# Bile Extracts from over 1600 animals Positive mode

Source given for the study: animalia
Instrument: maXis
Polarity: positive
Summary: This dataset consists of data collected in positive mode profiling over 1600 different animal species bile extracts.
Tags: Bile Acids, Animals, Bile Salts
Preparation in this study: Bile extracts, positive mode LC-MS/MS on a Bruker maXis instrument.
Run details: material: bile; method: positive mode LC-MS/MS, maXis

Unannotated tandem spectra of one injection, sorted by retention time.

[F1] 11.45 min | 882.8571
609.2693|0.30 591.2576|0.80 531.2426|0.12 474.9407|0.11 362.9291|0.17 336.9269|0.25 270.9754|1.00 226.9494|0.68 200.9509|0.33 135.0039|0.20

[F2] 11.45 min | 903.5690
625.2744|0.06 498.9023|0.09 430.8996|0.19 363.9165|0.06 362.9207|0.23 294.9386|0.07 227.9523|0.07 226.9507|1.00 226.8855|0.05 158.9650|0.13

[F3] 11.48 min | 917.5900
917.5885|0.20 831.5782|0.10 830.5786|0.10 640.2950|0.18 639.2668|0.38 553.2618|0.21 552.2636|0.51 551.2680|1.00 226.9501|0.34 158.9647|0.10

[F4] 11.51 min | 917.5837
917.5813|0.33 830.5721|0.11 640.2952|0.17 639.2831|0.38 607.2571|0.09 579.2604|0.08 553.2682|0.19 552.2687|0.55 551.2634|1.00 226.9519|0.13

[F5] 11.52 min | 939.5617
939.5585|0.51 662.2613|0.28 661.2625|0.69 630.2165|0.22 629.2429|0.62 574.2524|0.31 573.2509|0.70 430.9086|0.23 362.9252|0.32 226.9491|1.00

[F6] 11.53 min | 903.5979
903.5910|0.12 626.3216|0.06 625.2860|0.10 498.8951|0.10 430.9132|0.30 362.9226|0.24 294.9432|0.11 270.9786|0.05 226.9505|1.00 158.9621|0.09

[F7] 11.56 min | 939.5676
939.5757|0.39 662.2742|0.21 661.2708|0.52 629.2381|0.57 574.2380|0.36 573.2388|0.44 557.2584|0.21 430.9110|0.30 362.9240|0.33 226.9512|1.00

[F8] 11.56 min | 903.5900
903.5969|0.10 625.2982|0.05 498.8850|0.06 430.9115|0.32 362.9233|0.30 294.9400|0.13 270.9858|0.09 226.9510|1.00 226.8996|0.06 158.9656|0.10

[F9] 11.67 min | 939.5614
939.5717|0.20 662.2729|0.11 661.2609|0.12 629.2333|0.10 574.2579|0.11 573.2293|0.12 362.9271|0.17 294.9363|0.17 226.9491|1.00 158.9641|0.12

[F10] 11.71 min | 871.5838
871.5788|0.69 594.2773|0.32 593.2759|1.00 592.2604|0.39 534.2692|0.19 533.2538|0.36 430.9106|0.13 362.9089|0.10 226.9519|0.93 158.9589|0.10

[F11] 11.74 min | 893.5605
893.5544|0.08 616.2444|0.07 615.2482|0.12 583.2311|0.06 540.2432|0.34 539.2398|1.00 348.9779|0.06 294.9445|0.05 270.9617|0.05 226.9519|0.25

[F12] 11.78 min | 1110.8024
702.8815|0.21 702.8488|0.16 702.8140|0.14 634.8790|0.16 566.8928|0.31 498.8975|0.40 430.9089|0.79 362.9247|0.55 294.9301|0.17 226.9497|1.00

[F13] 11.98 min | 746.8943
404.9502|0.08 338.9590|0.10 336.9289|0.13 272.9549|0.08 270.9752|1.00 269.9916|0.10 226.9481|0.52 200.9520|0.71 158.9673|0.25 135.0033|0.64

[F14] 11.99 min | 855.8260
447.9075|0.19 430.9236|0.13 362.9284|0.21 311.9324|0.11 294.9392|0.10 270.9760|0.15 243.9453|0.33 226.9518|1.00 200.9536|0.10 158.9630|0.19

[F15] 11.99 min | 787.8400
313.0002|0.09 243.9347|0.17 243.9001|0.09 226.9516|1.00 200.9498|0.21 184.0751|0.10 176.0641|0.10 159.9714|0.09 158.9650|0.35 134.9968|0.09

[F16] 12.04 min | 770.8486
635.4507|0.03 634.4399|0.06 634.3739|0.03 430.9064|0.07 362.9229|0.16 294.9356|0.07 227.9585|0.03 227.9077|0.02 226.9499|1.00 158.9640|0.21

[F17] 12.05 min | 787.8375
362.9316|0.09 362.8923|0.10 312.0388|0.10 294.9378|0.14 270.9796|0.09 243.9373|0.25 226.9503|1.00 200.9485|0.10 184.0736|0.13 158.9607|0.21

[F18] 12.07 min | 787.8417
362.9322|0.10 362.9058|0.11 312.0434|0.12 311.9359|0.09 294.9342|0.12 243.9364|0.25 226.9518|1.00 200.9560|0.08 184.0688|0.15 158.9633|0.12

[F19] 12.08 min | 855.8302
447.9033|0.09 379.9186|0.10 362.9140|0.09 312.0415|0.07 243.9396|0.26 226.9524|1.00 200.9511|0.11 176.0718|0.09 158.9648|0.21 135.0008|0.08

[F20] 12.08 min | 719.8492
312.0558|0.12 270.9805|0.19 270.9464|0.10 243.9394|0.43 227.9563|0.13 226.9470|1.00 200.9513|0.16 174.9908|0.08 158.9644|0.20 135.0045|0.11

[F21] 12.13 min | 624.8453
623.0325|0.19 622.0283|1.00 621.9187|0.12 558.0083|0.07 540.0107|0.16 226.9478|0.41 218.9215|0.08 216.9214|0.32 200.9534|0.13 158.9619|0.19

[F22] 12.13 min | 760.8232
352.8920|0.15 294.9455|0.12 270.9717|0.07 226.9505|1.00 218.9149|0.07 216.9225|0.48 200.9481|0.22 184.0740|0.26 184.0534|0.09 158.9616|0.17

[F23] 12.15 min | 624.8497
623.0266|0.23 622.0279|1.00 558.0134|0.06 540.0103|0.23 477.9891|0.07 226.9534|0.30 226.9306|0.10 216.9228|0.26 200.9519|0.10 158.9640|0.23

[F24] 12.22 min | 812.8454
751.5333|0.10 472.9076|0.16 404.9085|0.23 336.9242|0.67 226.9509|0.68 207.9955|0.40 200.9520|1.00 184.0745|0.84 158.9642|0.18 146.9816|0.18

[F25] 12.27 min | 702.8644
634.4543|0.01 498.9091|0.01 430.9151|0.05 362.9259|0.11 294.9329|0.03 227.9553|0.04 226.9510|1.00 158.9644|0.21

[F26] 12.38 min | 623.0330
623.0316|0.80 558.0187|0.24 540.9991|0.15 540.0067|1.00 477.9928|0.33 475.9899|0.24 455.9882|0.25 415.9688|0.12 413.9744|0.13 393.9712|0.25

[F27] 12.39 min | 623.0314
623.0349|0.88 558.0128|0.35 540.0046|1.00 477.9908|0.38 475.9940|0.26 455.9839|0.24 415.9772|0.18 413.9829|0.14 393.9693|0.30 331.9470|0.17

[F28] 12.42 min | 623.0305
623.0367|0.91 558.0176|0.32 540.0048|1.00 477.9857|0.43 475.9941|0.28 455.9853|0.25 415.9643|0.15 413.9747|0.18 393.9662|0.26 331.9546|0.19

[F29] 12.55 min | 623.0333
623.0341|0.94 558.0157|0.36 540.0043|1.00 477.9865|0.38 475.9939|0.28 455.9871|0.26 415.9727|0.19 413.9754|0.21 393.9715|0.29 331.9533|0.14

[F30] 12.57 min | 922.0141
922.0150|1.00 861.9000|0.04 790.0023|0.06 677.9228|0.04 600.2921|0.04 318.8763|0.04 303.1891|0.05 301.1418|0.16 282.8756|0.05 253.0101|0.05

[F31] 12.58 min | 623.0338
623.0326|0.89 558.0184|0.38 541.0089|0.16 540.0052|1.00 477.9853|0.42 475.9982|0.24 455.9820|0.23 415.9721|0.16 413.9760|0.16 393.9705|0.27

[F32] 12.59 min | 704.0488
645.0122|0.10 644.9542|0.11 644.0104|1.00 643.8643|0.05 643.8184|0.06 622.0310|0.08 567.8193|0.04 434.2101|0.04 416.8156|0.05 318.9349|0.05

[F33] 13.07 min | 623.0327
623.0331|0.86 558.0198|0.34 541.0057|0.14 540.0057|1.00 477.9890|0.39 475.9919|0.25 455.9862|0.21 415.9702|0.15 413.9771|0.16 393.9690|0.22

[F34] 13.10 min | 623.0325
623.0325|0.97 558.0177|0.36 541.0060|0.13 540.0060|1.00 477.9892|0.41 475.9944|0.25 455.9852|0.23 415.9740|0.16 413.9753|0.18 393.9706|0.25

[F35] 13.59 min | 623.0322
623.0329|0.88 558.0178|0.32 541.0114|0.17 540.0056|1.00 477.9880|0.35 475.9940|0.23 455.9869|0.20 415.9723|0.14 413.9784|0.15 393.9672|0.21

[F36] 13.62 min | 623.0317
623.0311|0.85 558.0177|0.35 540.0049|1.00 477.9886|0.38 475.9946|0.22 455.9841|0.18 415.9730|0.11 413.9755|0.15 393.9672|0.21 331.9539|0.13
